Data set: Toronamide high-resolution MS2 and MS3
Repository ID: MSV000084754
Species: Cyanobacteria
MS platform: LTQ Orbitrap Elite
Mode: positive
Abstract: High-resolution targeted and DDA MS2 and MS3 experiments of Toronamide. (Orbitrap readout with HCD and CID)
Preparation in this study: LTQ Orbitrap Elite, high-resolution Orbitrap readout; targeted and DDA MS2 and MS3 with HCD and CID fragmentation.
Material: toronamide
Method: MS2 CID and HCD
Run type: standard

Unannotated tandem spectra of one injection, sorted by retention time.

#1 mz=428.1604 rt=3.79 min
over 70%: 300.0533
30 to 70%: 410.1197 369.1311
10 to 30%: 313.0668 241.0338 259.0374
up to 10%: 197.0196 242.0361 282.0430 243.0325 411.1263 339.1202 366.1371 318.0151

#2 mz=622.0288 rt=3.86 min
over 70%: 540.9725
10 to 30%: 539.9940 558.9785 478.9420
up to 10%: 477.9409 456.9556 476.9493 394.9246 557.9572 455.9641 393.9276 416.9243 475.9648 458.9239

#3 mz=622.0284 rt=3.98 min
over 70%: 541.0088
10 to 30%: 540.0070 478.9922 559.0175
up to 10%: 477.9874 456.9871 415.9702 476.9944 394.9721 300.1874 393.9707 252.8889 194.1773 279.8798

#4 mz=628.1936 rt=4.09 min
over 70%: 354.9668 371.0128
30 to 70%: 610.1013 592.0117 582.0428 445.0182
10 to 30%: 570.2458 498.0217 222.9839 584.2164 590.3252 612.6768 429.1228 593.1833

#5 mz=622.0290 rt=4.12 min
over 70%: 541.0090
10 to 30%: 478.9925 559.0182 540.0065
up to 10%: 477.9895 456.9915 455.9887 476.9964 393.9712 365.9854 286.8753 286.3245 555.6443 475.9945

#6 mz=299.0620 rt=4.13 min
over 70%: 257.8403 281.1013
30 to 70%: 253.0920
10 to 30%: 257.1860 267.0999 271.1642 282.1758 283.0552 239.0868 263.0335 255.0479 171.0882 225.0614
up to 10%: 243.0758

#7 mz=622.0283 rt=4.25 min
over 70%: 541.0089
10 to 30%: 540.0054 559.0186 478.9914
up to 10%: 477.9892 456.9898 476.9962 393.9706 394.9748 172.1790 331.9550 556.1407 455.9883 564.0755

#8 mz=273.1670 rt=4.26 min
over 70%: 231.9774 255.1159
10 to 30%: 245.0890 215.0545 231.1533 227.0671 173.0867 229.0287 204.9763 213.0797 201.1021 256.1330 241.0603 249.9638

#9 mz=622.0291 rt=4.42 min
over 70%: 540.9620
10 to 30%: 539.9525 558.9865 478.9272
up to 10%: 456.9363 477.9462 476.9537 557.9520 394.9380 455.9412 393.9285 416.9152 458.9155 415.9168

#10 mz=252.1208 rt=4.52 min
over 70%: 210.9583 234.0614
30 to 70%: 224.0496 235.1133
10 to 30%: 192.0649 220.0419 206.0994 235.9367 210.1039 228.9722 221.9795 244.0488 208.0632 196.0328

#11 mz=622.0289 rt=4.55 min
over 70%: 540.9963
10 to 30%: 540.0034 558.9941 478.9505
up to 10%: 477.9534 456.9583 476.9712 394.9406 393.9546 455.9697 558.0134 416.9353 458.9526 475.9793

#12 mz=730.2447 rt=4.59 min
over 70%: 429.0308
30 to 70%: 445.0198 340.9427 371.0157 354.9988
10 to 30%: 280.9507 712.0220
up to 10%: 266.9042 297.0074 667.0065 324.9127 694.0211 222.9389 250.9722
